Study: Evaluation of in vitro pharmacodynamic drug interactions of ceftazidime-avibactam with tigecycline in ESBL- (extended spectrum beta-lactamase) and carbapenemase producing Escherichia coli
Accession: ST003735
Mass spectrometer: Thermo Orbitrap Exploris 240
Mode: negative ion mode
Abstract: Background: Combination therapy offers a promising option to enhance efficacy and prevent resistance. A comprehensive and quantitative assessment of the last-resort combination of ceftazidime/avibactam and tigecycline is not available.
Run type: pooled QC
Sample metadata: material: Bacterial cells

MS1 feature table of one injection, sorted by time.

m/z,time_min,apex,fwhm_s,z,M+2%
91.0303,16.58,1.3e5,56,-,-
65.0146,16.59,3.8e5,2,-,-
350.8611,16.59,1.3e5,93,-,-
73.0296,16.60,4.2e5,6,-,-
60.0174,16.61,2.3e6,4,-,-
75.0088,16.61,9.8e4,271,-,-
272.8834,16.62,8.1e5,110,-,-
314.9307,16.62,1.7e5,132,-,-
61.0182,16.64,1.9e6,12,-,-
141.0171,16.65,1.4e6,21,-,-
116.9287,16.69,8.2e5,6,-,-
273.8833,16.72,1.7e5,99,-,-
313.9313,16.73,4.4e5,144,-,-
116.9287,16.77,8.2e5,6,-,-
61.0182,16.82,1.8e6,2,-,-
73.0296,16.82,4.3e5,9,-,-
83.0252,16.84,7.9e5,5,-,-
65.0146,16.85,3.8e5,6,-,-
61.0182,16.90,1.9e6,4,-,-
83.0252,16.93,6.3e5,3,-,-
61.0182,16.94,1.9e6,4,-,-
60.0174,16.98,2.3e6,2,-,-
65.0146,16.98,3.5e5,6,-,-
106.0412,17.02,4.6e5,6,-,-
73.0296,17.02,4.5e5,16,-,-
61.0182,17.06,1.8e6,9,-,-
83.0252,17.06,6.8e5,8,-,-
60.0173,17.09,2.4e6,4,1,-
155.0020,17.10,9.8e5,43,-,-
89.0245,17.12,4.3e5,8,-,-
60.0174,17.14,2.3e6,4,1,-
83.0252,17.14,6.6e5,6,-,-
65.0146,17.14,3.5e5,7,-,-
61.0182,17.18,1.9e6,13,-,-
179.0384,17.20,1.9e5,45,-,-
83.0252,17.22,6.9e5,4,-,-
203.0233,17.23,1.5e5,73,-,-
155.0020,17.27,9.8e5,10,-,-
83.0252,17.27,7.7e5,5,-,-
65.0146,17.27,4.5e5,8,-,-
156.9911,17.30,2.8e5,16,-,-
121.0297,17.31,1.2e5,71,-,-
187.0101,17.31,9.8e4,77,-,-
61.0182,17.33,1.9e6,8,-,-
141.0171,17.33,1.3e6,25,-,-
96.9698,17.33,1.8e5,50,-,-
83.0252,17.35,6.4e5,3,-,-
166.9840,17.37,2.5e5,200,-,-
116.9287,17.38,6.1e5,16,-,-
65.0146,17.38,3.8e5,7,-,-
173.9578,17.38,1.2e5,74,-,-
60.0174,17.42,2.3e6,3,-,-
141.0171,17.43,1.4e6,4,-,-
83.0252,17.43,6.7e5,6,-,-
232.9249,17.45,3.8e5,135,-,-
141.0171,17.49,1.3e6,22,-,-
60.0174,17.50,2.4e6,3,1,-
194.9061,17.50,2.2e6,11,-,-
154.9476,17.52,2.7e5,131,-,-
61.0182,17.53,1.7e6,2,-,-
201.0257,17.56,1.1e6,82,-,-
172.9581,17.57,1.2e6,125,-,-
83.0252,17.57,8.8e5,13,-,-
106.0412,17.57,7.5e5,8,1,-
65.0146,17.57,5.2e5,14,-,-
145.0522,17.57,1.0e5,3,-,-
60.0173,17.58,2.4e6,6,-,-
61.0182,17.59,1.7e6,3,-,-
61.0182,17.62,1.8e6,14,-,-
60.0174,17.64,2.4e6,3,-,-
61.0182,17.64,1.8e6,4,-,-
202.0265,17.64,1.2e5,76,-,-
156.9911,17.68,2.9e5,31,-,-
165.0195,17.68,2.5e5,71,-,-
60.0174,17.71,2.2e6,2,-,-
61.0182,17.74,1.8e6,2,-,-
174.9550,17.74,8.7e4,101,-,-
89.0245,17.78,4.9e5,56,-,-
61.0182,17.79,1.9e6,12,-,-
173.9577,17.79,1.2e5,41,-,-
155.0020,17.80,9.8e5,30,-,-
83.0252,17.80,6.6e5,9,-,-
61.0182,17.81,1.8e6,6,-,-
65.0146,17.83,4.2e5,3,-,-
83.0252,17.89,9.0e5,6,-,-
91.0303,17.89,1.9e5,70,-,-
61.0183,17.92,1.9e6,3,-,-
61.0182,17.94,1.8e6,2,-,-
156.9911,17.96,2.6e5,38,-,-
61.0182,17.98,1.8e6,3,-,-
194.9060,18.00,1.9e6,3,-,-
106.0412,18.03,9.2e5,4,-,-
83.0252,18.03,8.4e5,4,-,-
61.0182,18.04,1.8e6,4,-,-
116.9287,18.05,6.0e5,27,-,-
121.0297,18.05,9.0e4,4,-,-
83.0252,18.06,7.8e5,2,-,-
61.0182,18.11,1.9e6,5,-,-
121.0297,18.11,9.1e4,5,-,-
194.9060,18.13,2.1e6,7,-,-
83.0252,18.15,9.1e5,5,-,-
145.0522,18.16,1.0e5,4,-,-
61.0182,18.18,1.9e6,6,-,-
167.8369,18.18,2.4e5,7,-,-
83.0252,18.19,1.4e6,4,-,-
130.0413,18.19,1.7e5,6,-,-
131.0365,18.19,1.2e5,5,-,-
61.0182,18.21,2.0e6,4,-,-
61.0183,18.23,1.9e6,3,-,-
167.8369,18.24,3.5e5,3,-,-
61.0182,18.25,1.9e6,3,-,-
83.0252,18.27,1.2e6,8,-,-
155.0020,18.27,9.9e5,31,-,-
141.0171,18.28,8.3e5,4,-,-
141.0171,18.34,8.0e5,8,-,-
167.8369,18.35,5.9e5,9,-,-
109.0409,18.38,4.3e5,9,-,-
91.0303,18.38,3.1e5,33,1,-
107.0365,18.38,2.2e5,9,-,-
148.0519,18.38,1.1e5,9,-,-
122.0362,18.38,8.8e4,9,-,-
83.0252,18.39,1.1e6,6,-,-
65.0146,18.39,1.0e6,28,-,-
106.0412,18.40,2.3e6,5,1,-
110.0361,18.40,9.5e4,9,-,-
116.9287,18.44,8.5e5,26,-,-
167.8369,18.44,6.3e5,6,-,-
65.0146,18.47,9.8e5,11,-,-
61.0182,18.48,2.0e6,9,-,-
119.0172,18.50,2.8e5,29,-,-
85.0296,18.50,1.1e5,31,-,-
61.0182,18.51,2.0e6,2,-,-
167.8369,18.51,7.3e5,4,-,-
172.9581,18.52,5.5e5,76,-,-
61.0182,18.53,2.0e6,2,-,-
155.0020,18.54,9.8e5,16,-,-
141.0171,18.54,6.9e5,4,-,-
73.0296,18.54,6.0e5,41,-,-
83.0252,18.56,9.9e5,7,-,-
61.0182,18.57,1.9e6,2,-,-
167.8369,18.58,7.5e5,10,-,-
116.9287,18.59,9.0e5,67,-,-
61.0182,18.60,2.1e6,2,-,-
156.9911,18.60,1.6e5,17,-,-
61.0182,18.62,2.0e6,5,-,-
155.0019,18.63,9.4e5,2,-,-
141.0171,18.64,6.9e5,21,-,-
61.0182,18.65,2.1e6,4,-,-
60.0176,18.65,1.2e5,6,-,-
61.0184,18.69,1.9e6,4,-,-
73.0296,18.70,6.4e5,12,-,-
171.0679,18.70,3.5e5,3,-,-
186.0788,18.70,2.3e5,3,-,-
198.0787,18.70,1.5e5,3,-,-
189.0785,18.70,1.3e5,3,-,-
213.0896,18.70,1.2e5,3,-,-
172.0631,18.70,1.2e5,3,-,-
210.0787,18.70,1.2e5,3,-,-
183.0678,18.70,9.6e4,3,-,-
184.0631,18.70,9.3e4,3,-,-
225.0896,18.70,9.0e4,3,-,-
185.0836,18.70,8.8e4,3,-,-
83.0252,18.71,1.5e6,9,-,-
124.0518,18.71,3.0e5,7,-,-
61.0182,18.74,2.1e6,8,-,-
171.8320,18.74,2.9e5,77,-,-
65.0146,18.75,1.3e6,10,-,-
155.0019,18.75,9.7e5,11,-,-
145.0522,18.75,3.2e5,6,-,-
66.0098,18.75,1.6e5,3,-,-
198.0787,18.79,2.3e5,4,-,-
225.0896,18.79,1.9e5,3,-,-
213.0896,18.79,1.6e5,3,-,-
184.0631,18.79,1.4e5,4,-,-
212.0944,18.79,1.2e5,4,-,-
214.0737,18.79,1.0e5,3,-,-
237.0896,18.79,1.0e5,3,-,-
156.0569,18.79,9.8e4,3,-,-
196.0630,18.79,9.5e4,3,-,-
239.1053,18.79,9.4e4,3,-,-
167.8369,18.80,7.5e5,10,-,-
85.9997,18.81,1.4e5,74,-,-
61.0181,18.88,2.1e6,5,-,-
83.0252,18.89,1.9e6,9,-,-
136.8634,18.92,9.5e4,7,-,-
65.9986,18.93,2.3e5,6,-,-
155.0020,18.96,9.4e5,20,-,-
109.0409,18.97,1.2e6,5,-,-
91.0303,18.97,9.2e5,4,1,-
107.0364,18.97,8.6e5,4,-,-
132.0569,18.97,6.5e5,4,1,-
145.0522,18.97,6.3e5,4,1,-
124.0518,18.97,5.7e5,4,-,-
92.0255,18.97,5.6e5,4,-,-
130.0412,18.97,5.2e5,4,-,-
157.0522,18.97,4.7e5,11,-,-
120.0569,18.97,4.2e5,4,1,-
131.0365,18.97,4.1e5,4,-,-
118.0412,18.97,3.4e5,4,-,-
148.0518,18.97,3.3e5,5,-,-
82.0299,18.97,3.1e5,5,-,-
133.0522,18.97,3.1e5,4,-,-
105.0460,18.97,2.7e5,4,-,-
123.0566,18.97,2.7e5,4,-,-
134.0362,18.97,2.5e5,5,-,-
138.0675,18.97,1.9e5,4,-,-
134.0726,18.97,1.7e5,4,-,-
107.0252,18.97,1.7e5,5,-,-
144.0569,18.97,1.7e5,4,-,-
108.0205,18.97,1.6e5,2,-,-
149.0471,18.97,1.2e5,5,-,-
93.0095,18.97,9.3e4,5,-,-
121.0409,18.97,9.2e4,5,-,-
83.0252,18.98,2.4e6,6,1,-
66.0098,18.98,4.7e5,2,-,-
67.0302,18.98,3.5e5,4,-,-
90.0099,18.98,2.5e5,2,-,-
122.0362,18.98,2.5e5,5,-,-
116.0256,18.98,2.3e5,4,-,-
104.0256,18.98,1.8e5,4,-,-
146.0726,18.98,1.4e5,3,-,-
114.9365,18.98,1.1e5,3,-,-
117.0208,18.98,9.6e4,3,-,-
61.0182,18.99,2.1e6,8,-,-
225.0896,19.00,2.2e5,4,-,-
210.0787,19.00,1.9e5,10,-,-
183.0679,19.00,1.8e5,4,-,-
212.0944,19.00,1.7e5,10,-,-
196.0631,19.00,1.2e5,9,-,-
239.1053,19.00,1.2e5,8,-,-
224.0944,19.00,1.0e5,5,-,-
211.0739,19.00,9.6e4,7,-,-
83.0252,19.08,1.7e6,4,-,-
61.0182,19.10,2.1e6,11,-,-
124.0518,19.11,4.4e5,4,-,-
66.0098,19.11,2.8e5,4,-,-
104.0256,19.11,1.3e5,6,-,-
83.0252,19.12,1.9e6,4,-,-
131.0365,19.15,2.7e5,4,-,-
150.0675,19.15,1.9e5,10,-,-
108.0204,19.15,1.1e5,6,-,-
73.0296,19.17,7.1e5,26,-,-
136.8634,19.17,9.4e4,9,-,-
61.0182,19.18,2.1e6,4,-,-
167.8369,19.18,7.4e5,17,-,-
66.0099,19.19,3.7e5,3,-,-
90.0099,19.19,2.4e5,3,-,-
61.0182,19.23,2.0e6,3,-,-
109.0408,19.29,1.4e6,4,-,-
91.0302,19.29,1.3e6,3,-,-
107.0364,19.29,1.2e6,4,-,-
145.0521,19.29,9.6e5,3,-,-
132.0569,19.29,8.3e5,4,1,3
68.0143,19.29,7.4e5,5,-,-
124.0518,19.29,7.1e5,5,-,-
92.0255,19.29,6.6e5,4,-,-
130.0412,19.29,6.2e5,3,1,-
159.0679,19.29,5.5e5,11,-,-
120.0569,19.29,5.4e5,3,-,-
131.0365,19.29,5.2e5,3,-,-
66.0098,19.29,4.6e5,3,-,-
118.0412,19.29,4.4e5,4,-,-
133.0521,19.29,4.4e5,4,1,-
67.0302,19.29,4.4e5,3,-,-
82.0299,19.29,4.2e5,5,-,-
65.9986,19.29,3.8e5,3,-,-
148.0518,19.29,3.7e5,3,-,-
105.0460,19.29,3.5e5,3,-,-
147.0678,19.29,3.4e5,3,-,-
97.0408,19.29,3.4e5,4,-,-
121.0521,19.29,3.3e5,5,-,-
90.0098,19.29,3.2e5,3,-,-
122.0361,19.29,3.2e5,3,-,-
136.0518,19.29,3.0e5,5,-,-
123.0565,19.29,3.0e5,5,1,-
134.0362,19.29,3.0e5,4,-,-
150.0675,19.29,2.8e5,4,-,-
116.0255,19.29,2.6e5,3,-,-
110.0361,19.29,2.5e5,5,-,-
107.0252,19.29,2.5e5,3,-,-
95.0252,19.29,2.4e5,4,-,-
144.0569,19.29,2.3e5,4,-,-
138.0675,19.29,2.3e5,4,-,-
184.0631,19.29,2.2e5,9,-,-
183.0679,19.29,2.2e5,9,-,-
134.0725,19.29,1.9e5,5,-,-
96.0568,19.29,1.9e5,4,-,-
104.0256,19.29,1.7e5,4,-,-
237.0897,19.29,1.7e5,9,-,-
146.0725,19.29,1.7e5,4,-,-
108.0568,19.29,1.5e5,5,-,-
149.0471,19.29,1.5e5,4,-,-
161.0472,19.29,1.5e5,6,-,-
169.0522,19.29,1.4e5,8,-,-
81.0459,19.29,1.4e5,4,-,-
211.0740,19.29,1.2e5,13,-,-
93.0095,19.29,1.2e5,3,-,-
99.0201,19.29,1.1e5,3,-,-
174.0675,19.29,1.0e5,11,-,-
155.0365,19.29,9.8e4,3,-,-
117.0207,19.29,9.8e4,3,-,-
142.0413,19.29,9.5e4,6,-,-
61.0182,19.30,2.0e6,5,-,-
108.0205,19.30,1.6e5,4,-,-
61.0182,19.32,2.0e6,2,-,-
167.8369,19.32,7.1e5,18,-,-
136.8634,19.33,8.7e4,6,-,-
107.0365,19.34,9.5e5,6,-,-
133.0522,19.34,3.6e5,8,-,-
147.0679,19.34,2.4e5,8,-,-
134.0726,19.34,1.8e5,6,-,-
149.0471,19.34,1.3e5,6,-,-
134.0600,19.34,9.4e4,8,-,-
61.0182,19.35,2.0e6,3,-,-
90.0099,19.35,2.5e5,2,-,-
137.0359,19.35,9.6e4,7,-,-
93.0095,19.35,9.1e4,9,-,-
73.0296,19.36,7.7e5,15,-,-
228.0893,19.37,1.3e5,11,-,-
156.9911,19.38,1.6e5,57,-,-
156.0569,19.38,1.3e5,9,-,-
145.0522,19.39,8.2e5,5,-,-
130.0413,19.39,5.1e5,6,-,-
131.0365,19.39,4.1e5,5,-,-
116.0256,19.39,1.8e5,8,-,-
202.0737,19.39,1.6e5,16,-,-
66.0098,19.40,2.8e5,4,-,-
185.0835,19.43,1.8e5,3,-,-
73.0296,19.48,7.3e5,3,-,-
94.9807,19.50,4.2e5,62,-,-
107.0364,19.52,7.5e5,4,-,-
132.0569,19.52,5.0e5,4,-,-
131.0365,19.52,2.5e5,4,-,-
144.0569,19.52,1.5e5,6,-,-
104.0256,19.52,1.1e5,6,-,-
136.8634,19.56,9.4e4,10,-,-
171.8320,19.57,2.6e5,16,-,-
107.0365,19.60,6.8e5,3,-,-
131.0365,19.60,2.5e5,3,-,-
224.0945,19.60,1.1e5,2,-,-
61.0182,19.64,2.1e6,3,-,-
61.0183,19.66,1.9e6,4,-,-
65.9986,19.67,4.4e5,3,-,-
110.0361,19.67,3.5e5,8,-,-
158.0475,19.67,1.2e5,8,-,-
106.0262,19.67,1.0e5,4,-,-
125.0359,19.67,9.5e4,6,-,-
73.0296,19.68,8.8e5,21,-,-
132.0569,19.68,8.7e5,7,-,-
138.0675,19.68,2.8e5,6,-,-
96.0569,19.68,2.1e5,6,-,-
178.0625,19.68,9.5e4,7,-,-
175.0628,19.69,3.6e5,9,-,-
210.0788,19.69,2.9e5,4,-,-
184.0631,19.69,2.8e5,4,-,-
183.0679,19.69,2.8e5,4,-,-
162.0676,19.69,2.4e5,10,-,-
237.0897,19.69,2.2e5,4,-,-
239.1053,19.69,2.1e5,9,-,-
196.0631,19.69,1.9e5,8,-,-
227.1054,19.69,1.8e5,4,-,-
243.1003,19.69,1.7e5,4,-,-
161.0472,19.69,1.6e5,6,-,-
160.0519,19.69,1.6e5,6,-,-
228.0894,19.69,1.5e5,6,-,-
172.0712,19.69,1.4e5,4,-,-
223.0740,19.69,1.4e5,4,-,-
251.1054,19.69,1.4e5,4,-,-
266.1163,19.69,1.2e5,9,-,-
264.1006,19.69,1.1e5,5,-,-
199.0740,19.69,1.1e5,8,-,-
170.0475,19.69,9.7e4,15,-,-
199.0628,19.69,9.0e4,4,-,-
116.9287,19.73,8.2e5,18,-,-
90.0099,19.74,2.2e5,2,-,-
109.0409,19.75,1.4e6,3,1,-
91.0303,19.75,1.2e6,3,1,-
107.0365,19.75,1.1e6,3,-,-
145.0522,19.75,9.5e5,2,1,-
186.0788,19.75,7.8e5,9,-,-
157.0522,19.75,6.9e5,3,-,-
124.0518,19.75,6.6e5,4,-,-
159.0679,19.75,6.5e5,9,-,-
130.0413,19.75,6.3e5,2,1,-
163.0628,19.75,6.2e5,4,-,-
92.0255,19.75,5.7e5,3,-,-
120.0569,19.75,5.6e5,3,-,-
118.0413,19.75,4.7e5,3,1,-
131.0365,19.75,4.4e5,3,-,-
133.0522,19.75,4.2e5,4,-,-
97.0409,19.75,3.6e5,12,-,-
121.0522,19.75,3.6e5,12,-,-
172.0631,19.75,3.5e5,4,-,-
105.0460,19.75,3.4e5,3,-,-
82.0299,19.75,3.4e5,4,-,-
148.0519,19.75,3.3e5,3,-,-
136.0518,19.75,3.2e5,2,-,-
147.0679,19.75,3.1e5,2,1,-
123.0566,19.75,2.9e5,4,-,-
150.0675,19.75,2.8e5,3,-,-
